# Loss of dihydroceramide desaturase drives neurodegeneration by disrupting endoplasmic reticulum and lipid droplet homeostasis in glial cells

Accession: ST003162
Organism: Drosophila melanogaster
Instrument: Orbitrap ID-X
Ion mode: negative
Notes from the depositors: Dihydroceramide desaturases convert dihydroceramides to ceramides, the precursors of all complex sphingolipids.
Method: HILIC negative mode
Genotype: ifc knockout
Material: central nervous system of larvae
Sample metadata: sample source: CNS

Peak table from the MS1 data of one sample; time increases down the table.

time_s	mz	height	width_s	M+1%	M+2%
691	132.057	2.1e3	15	-	-
691	179.056	2.1e3	44	-	-
691	96.959	2.0e3	41	-	-
693	92.022	8.6e3	304	-	-
693	230.914	4.2e3	175	-	-
693	283.259	2.7e3	13	-	-
693	94.030	2.6e3	23	-	-
693	214.833	2.5e3	106	-	-
693	157.949	2.3e3	12	-	-
693	212.913	2.1e3	52	-	-
695	113.036	1.9e4	174	5	-
695	194.906	1.0e4	13	-	-
695	98.024	4.4e3	67	-	-
695	171.103	2.9e3	27	-	-
695	150.056	2.1e3	8	-	-
695	143.071	1.9e3	44	-	-
697	255.229	8.9e3	35	-	-
697	116.025	5.0e3	43	16	-
697	100.040	3.7e3	34	-	-
697	394.872	3.4e3	165	-	-
697	158.950	3.2e3	17	-	-
697	374.879	2.9e3	48	-	-
697	155.046	2.7e3	10	-	-
697	81.046	2.5e3	12	-	-
697	236.919	2.3e3	54	-	-
697	146.036	1.9e3	35	-	-
699	114.936	6.2e3	15	-	-
699	117.019	4.6e3	13	-	-
699	130.051	4.5e3	8	-	-
699	125.036	4.0e3	17	-	-
699	112.004	3.9e3	21	-	-
699	144.057	3.1e3	28	-	-
699	158.036	2.9e3	44	-	-
699	129.019	2.9e3	8	-	-
699	85.029	2.8e3	19	-	-
699	103.015	2.3e3	10	-	-
699	113.024	2.1e3	29	-	-
699	117.046	1.9e3	25	-	-
699	170.036	1.9e3	35	-	-
701	160.025	3.2e3	21	-	-
701	143.036	2.6e3	40	-	-
701	116.959	2.0e3	19	-	-
701	155.036	1.8e3	48	-	-
703	372.903	1.7e4	52	-	-
703	216.925	9.3e3	102	-	-
703	234.936	6.8e3	104	-	-
703	103.040	5.6e3	67	-	-
703	570.849	5.1e3	48	-	-
703	109.041	4.7e3	23	-	-
703	102.056	4.7e3	54	-	-
703	96.009	4.3e3	17	-	-
703	133.041	4.1e3	10	-	-
703	127.051	3.2e3	10	-	-
703	212.835	2.6e3	27	-	-
703	107.050	2.6e3	52	-	-
703	194.869	2.5e3	100	-	-
705	135.045	1.0e4	230	-	-
705	93.000	6.9e3	21	-	-
705	124.040	4.2e3	34	-	-
705	141.030	3.5e3	29	-	-
705	103.015	2.9e3	10	-	-
705	105.046	2.4e3	15	-	-
705	115.051	2.3e3	74	-	-
705	127.897	2.0e3	25	-	-
705	108.045	2.0e3	19	-	-
707	394.885	9.7e3	35	-	-
707	125.900	5.8e3	35	-	-
707	157.123	4.4e3	25	-	-
707	111.056	3.6e3	19	-	-
707	123.056	2.9e3	13	-	-
707	147.030	1.9e3	8	-	-
707	125.024	1.8e3	60	-	-
709	416.867	6.4e3	13	-	-
709	438.849	4.8e3	8	-	-
709	107.934	4.4e3	26	-	-
709	137.036	4.0e3	49	-	-
709	592.831	3.9e3	21	-	-
709	154.026	2.7e3	17	-	-
709	151.051	2.0e3	31	-	-
709	135.056	1.9e3	89	-	-
709	282.252	1.8e3	29	-	-
709	276.911	1.8e3	17	-	-
710	100.984	1.2e4	12	-	-
710	112.052	7.6e3	146	-	-
710	138.031	5.0e3	23	-	-
710	130.051	4.1e3	13	-	-
710	120.057	3.5e3	31	-	-
710	116.934	3.0e3	21	-	-
710	154.942	3.0e3	63	-	-
710	132.057	2.9e3	81	-	-
710	460.831	2.8e3	8	-	-
710	87.045	2.6e3	25	-	-
710	187.098	2.3e3	19	-	-
710	157.087	2.3e3	68	-	-
710	81.046	2.0e3	11	-	-
710	155.046	2.0e3	11	-	-
712	94.993	4.6e3	13	-	-
712	78.959	4.3e3	15	-	-
712	148.051	3.4e3	39	-	-
712	110.024	2.9e3	17	-	-
712	105.046	2.5e3	31	-	-
712	175.960	2.1e3	13	-	-
714	144.974	2.4e4	6	-	-
714	122.966	1.5e4	8	-	-
714	94.030	2.4e3	29	-	-
716	196.936	1.3e4	22	-	-
716	167.960	7.4e3	8	-	-
716	187.954	5.1e3	16	-	-
716	117.019	3.5e3	29	-	-
716	638.779	2.3e3	14	-	-
716	140.965	2.3e3	33	-	-
718	218.921	1.3e4	25	-	-
718	190.954	1.2e4	7	-	-
718	145.978	5.3e3	8	-	-
718	125.035	3.6e3	14	-	-
720	100.983	1.1e4	12	-	-
720	105.936	1.1e4	311	-	-
720	166.951	7.4e3	12	-	-
720	188.933	6.9e3	7	-	-
720	280.921	5.0e3	20	-	-
720	100.982	4.9e3	16	-	-
720	203.986	4.4e3	11	-	-
720	116.934	3.9e3	9	-	-
720	446.846	3.8e3	18	-	-
720	144.970	3.4e3	14	-	-
720	111.056	3.3e3	29	-	-
720	112.040	3.0e3	29	-	-
720	246.930	2.7e3	14	-	-
720	199.170	2.6e3	120	-	-
720	262.908	2.1e3	7	-	-
720	145.983	2.1e3	14	-	-
722	293.920	2.4e4	12	-	-
722	84.991	2.2e4	18	-	-
722	334.887	2.2e4	10	-	-
722	256.927	2.1e4	12	-	-
722	359.891	1.8e4	12	-	-
722	294.896	1.7e4	12	-	-
722	227.948	1.6e4	12	-	-
722	296.919	1.6e4	12	-	-
722	718.764	1.4e4	10	-	-
722	237.932	1.4e4	12	-	-
722	364.878	1.3e4	16	-	-
722	324.885	1.3e4	18	-	-
722	348.387	1.3e4	10	41	-
722	268.917	1.3e4	9	-	-
722	362.891	1.3e4	10	-	-
722	204.971	1.3e4	12	-	-
722	399.884	1.2e4	14	-	-
722	236.931	1.2e4	20	-	-
722	298.906	1.1e4	16	-	-
722	402.885	1.0e4	9	-	-
722	579.812	9.6e3	11	-	-
722	343.896	9.0e3	12	-	-
722	430.849	8.8e3	16	-	-
722	401.370	7.7e3	10	-	-
722	376.907	7.5e3	9	-	-
722	125.981	7.2e3	12	-	-
722	211.953	7.0e3	12	-	-
722	91.040	6.7e3	313	-	-
722	426.850	6.6e3	14	-	-
722	230.948	6.5e3	12	-	-
722	468.857	6.2e3	12	-	-
722	121.029	5.9e3	10	-	-
722	228.923	5.3e3	10	-	-
722	652.789	5.2e3	7	-	-
722	465.857	5.0e3	9	-	-
722	111.020	5.0e3	11	-	-
722	309.951	4.8e3	12	-	-
722	295.405	4.7e3	10	-	-
722	632.794	3.7e3	14	-	-
722	242.945	3.4e3	10	-	-
722	180.960	3.4e3	12	-	-
722	131.968	3.4e3	16	-	-
722	139.051	3.3e3	20	-	-
722	168.972	3.3e3	9	-	-
722	103.015	3.3e3	27	-	-
722	222.915	3.1e3	20	-	-
722	312.914	3.1e3	10	-	-
722	416.899	3.1e3	14	-	-
722	67.030	2.9e3	16	-	-
722	86.025	2.6e3	27	-	-
722	302.903	2.3e3	16	-	-
722	100.003	2.2e3	35	-	-
722	558.797	2.2e3	22	-	-
722	143.108	2.2e3	47	-	-
722	67.231	2.0e3	9	-	-
722	138.015	2.0e3	10	-	-
722	68.088	2.0e3	7	-	-
722	244.963	1.9e3	10	-	-
722	84.009	1.8e3	23	-	-
723	824.730	2.3e4	10	-	-
723	277.925	2.2e4	12	-	-
723	314.900	2.1e4	10	-	-
723	400.856	2.1e4	10	-	-
723	253.927	2.0e4	12	-	-
723	189.943	1.8e4	14	-	-
723	484.852	1.6e4	12	-	-
723	173.495	1.5e4	11	-	-
723	164.978	1.4e4	12	-	-
723	163.994	1.4e4	14	-	-
723	559.816	1.2e4	12	-	-
723	269.959	1.1e4	12	-	-
723	368.384	9.7e3	12	49	-
723	190.943	9.3e3	16	-	-
723	96.987	9.3e3	12	-	-
723	373.868	9.1e3	12	-	-
723	98.022	8.9e3	11	-	-
723	96.970	8.9e3	12	-	-
723	270.943	8.7e3	12	-	-
723	470.842	7.8e3	12	-	-
723	393.864	7.3e3	20	-	-
723	665.781	7.1e3	12	-	-
723	356.904	7.1e3	10	-	-
723	128.980	7.1e3	12	-	-
723	203.987	7.0e3	10	-	-
723	453.850	6.9e3	9	-	-
723	310.935	6.6e3	10	-	-
723	536.817	6.4e3	12	-	-
723	340.881	6.4e3	14	-	-
723	206.950	6.1e3	9	-	-
723	147.961	5.5e3	16	-	-
723	99.006	5.3e3	16	-	-
723	109.041	5.3e3	16	-	-
723	930.694	5.2e3	12	-	-
723	102.020	5.1e3	16	-	-
723	250.940	5.0e3	12	-	-
723	150.960	4.9e3	12	-	-
723	479.833	4.9e3	13	-	-
723	74.991	4.8e3	13	-	-
723	81.991	4.8e3	14	-	-
723	590.813	4.7e3	7	-	-
723	449.862	4.5e3	10	-	-
723	440.848	4.2e3	12	-	-
723	246.898	4.0e3	9	-	-
723	642.781	3.8e3	12	-	-
723	482.872	3.5e3	10	-	-
723	286.925	3.4e3	9	-	-
723	124.983	3.4e3	7	-	-
723	68.089	3.3e3	10	-	-
723	83.724	3.2e3	12	-	-
723	84.990	3.1e3	24	-	-
723	287.899	2.8e3	10	-	-
723	802.745	2.7e3	9	-	-
723	440.886	2.5e3	10	-	-
723	158.944	2.3e3	14	-	-
723	73.726	2.2e3	10	-	-
723	129.039	2.1e3	62	-	-
723	165.973	2.1e3	12	-	-
723	142.996	2.1e3	16	-	-
725	173.493	1.2e4	12	-	-
725	182.931	9.3e3	9	-	-
725	188.933	7.7e3	12	-	-
725	294.894	7.0e3	11	-	-
725	654.791	5.7e3	12	-	-
725	76.970	4.8e3	25	-	-
725	168.973	4.3e3	7	-	-
725	685.777	4.0e3	12	-	-
725	138.940	3.7e3	18	-	-
725	521.825	3.3e3	18	-	-
725	180.958	3.0e3	23	-	-
725	118.951	2.6e3	14	-	-
725	99.926	2.6e3	16	-	-
725	468.843	2.5e3	12	-	-
725	908.711	2.3e3	9	-	-
725	182.004	2.2e3	10	-	-
725	101.988	2.2e3	16	-	-
725	115.076	2.2e3	39	-	-
725	771.745	2.2e3	18	-	-
725	468.855	2.2e3	12	-	-
727	160.949	1.8e4	7	-	-
727	184.965	1.2e4	7	-	-
727	320.886	7.3e3	16	-	-
727	92.025	6.9e3	11	-	-
727	202.949	4.9e3	10	-	-
727	526.829	3.5e3	9	-	-
727	136.040	3.5e3	14	-	-
727	88.004	3.5e3	14	-	-
727	182.036	2.1e3	110	-	-
727	133.052	2.0e3	95	-	-
727	150.989	1.9e3	47	-	-
727	145.051	1.9e3	24	-	-
727	101.036	1.8e3	30	-	-
727	100.023	1.8e3	39	-	-
729	416.843	2.3e4	12	-	-
729	162.957	1.3e4	20	-	-
729	178.934	1.2e4	7	-	-
729	456.836	1.0e4	12	-	-
729	522.809	8.8e3	11	-	-
729	355.873	8.2e3	11	-	-
729	116.072	8.1e3	9	-	-
729	375.869	7.6e3	11	-	-
729	430.851	7.3e3	9	-	-
729	114.936	6.4e3	7	-	-
729	562.799	5.4e3	10	-	-
729	628.773	5.1e3	11	-	-
729	116.035	5.1e3	10	-	-
729	288.896	4.4e3	14	-	-
729	500.827	3.7e3	11	-	-
729	162.947	3.6e3	11	-	-
729	312.876	3.6e3	11	-	-
729	184.929	3.5e3	13	-	-
729	85.029	3.2e3	39	-	-
729	110.025	2.9e3	14	-	-
729	840.704	2.6e3	11	-	-
729	302.891	2.5e3	7	-	-
729	117.046	2.5e3	31	-	-
729	258.909	2.3e3	20	-	-
729	150.056	2.1e3	39	-	-
729	310.871	1.9e3	7	-	-
729	118.030	1.9e3	11	-	-
730	408.856	9.7e3	9	-	-
730	157.052	8.8e3	9	-	-
730	135.045	8.5e3	12	-	-
730	204.910	6.7e3	11	-	-
730	284.899	5.7e3	11	-	-
730	124.040	4.7e3	22	-	-
730	72.970	4.0e3	9	-	-
730	246.904	3.5e3	9	-	-
730	206.911	3.4e3	11	-	-
732	138.941	2.2e4	13	-	-
732	98.025	1.9e4	9	-	-
732	166.054	7.5e3	7	-	-
732	326.852	3.9e3	15	-	-
732	94.992	2.8e3	7	-	-
732	363.860	2.2e3	11	-	-
734	125.035	3.2e3	15	-	-
734	95.986	2.5e3	11	-	-
734	487.820	2.0e3	9	-	-
734	81.046	1.9e3	15	-	-
736	72.970	7.9e3	9	-	-
736	118.958	4.4e3	13	-	-
736	260.880	4.0e3	15	-	-
736	220.887	3.9e3	13	-	-
736	162.947	3.7e3	11	-	-
736	96.009	3.6e3	9	-	-
736	87.045	2.4e3	11	-	-
736	136.040	2.3e3	11	-	-
738	116.958	1.4e4	15	-	-
738	162.031	4.0e3	32	-	-
738	129.056	2.9e3	24	-	-
738	366.844	2.8e3	15	-	-
738	432.816	2.7e3	15	-	-
738	110.036	1.9e3	31	-	-
740	212.913	9.9e3	13	-	-
740	157.052	9.4e3	10	-	-
740	142.051	4.7e3	11	-	-
740	136.051	4.5e3	19	-	-
740	130.041	4.3e3	20	-	-
740	133.041	3.9e3	22	-	-
740	120.057	3.5e3	35	-	-
740	164.072	3.0e3	10	-	-
740	552.789	2.4e3	10	-	-
740	162.067	2.3e3	32	-	-
740	154.025	1.9e3	17	-	-
742	255.229	6.6e3	15	-	-
742	114.936	6.3e3	13	-	-
742	78.959	4.7e3	13	-	-
742	117.019	4.0e3	21	-	-
742	137.036	3.9e3	15	-	-
742	96.009	3.5e3	10	-	-
742	110.025	2.7e3	11	-	-
742	446.824	2.5e3	15	-	-
742	380.851	2.5e3	15	-	-
742	340.859	2.2e3	17	-	-
742	175.960	2.1e3	17	-	-
742	113.024	1.9e3	35	-	-
744	134.047	1.1e4	17	-	-
744	138.031	6.6e3	27	-	-
744	114.056	5.6e3	15	-	-
744	111.020	5.3e3	19	-	-
744	274.887	4.4e3	25	-	-
744	171.067	3.6e3	23	-	-
744	98.967	2.9e3	43	-	-
744	94.030	2.8e3	15	-	-
744	127.051	2.8e3	12	-	-
744	234.895	1.9e3	15	-	-
746	116.927	7.1e3	12	-	-
746	94.013	4.4e3	21	-	-
746	125.036	4.1e3	23	-	-
746	118.041	3.5e3	8	-	-
746	88.004	3.5e3	15	-	-
746	117.929	3.0e3	15	-	-
746	129.019	2.7e3	21	-	-
746	93.035	2.6e3	37	-	-
746	115.040	2.5e3	21	-	-
746	146.025	2.3e3	45	-	-
746	153.030	1.9e3	15	-	-
746	125.024	1.8e3	47	-	-
746	158.047	1.8e3	45	-	-
747	94.993	5.4e3	17	-	-
747	86.025	3.0e3	19	-	-
747	131.035	2.0e3	46	-	-
749	118.051	6.6e3	191	-	-
749	74.994	5.2e3	35	-	-
749	130.041	5.0e3	100	-	-
749	171.102	2.8e3	15	-	-
749	155.046	2.7e3	23	-	-
749	194.869	2.5e3	54	-	-
749	96.045	2.5e3	44	-	-
749	283.259	2.1e3	17	-	-
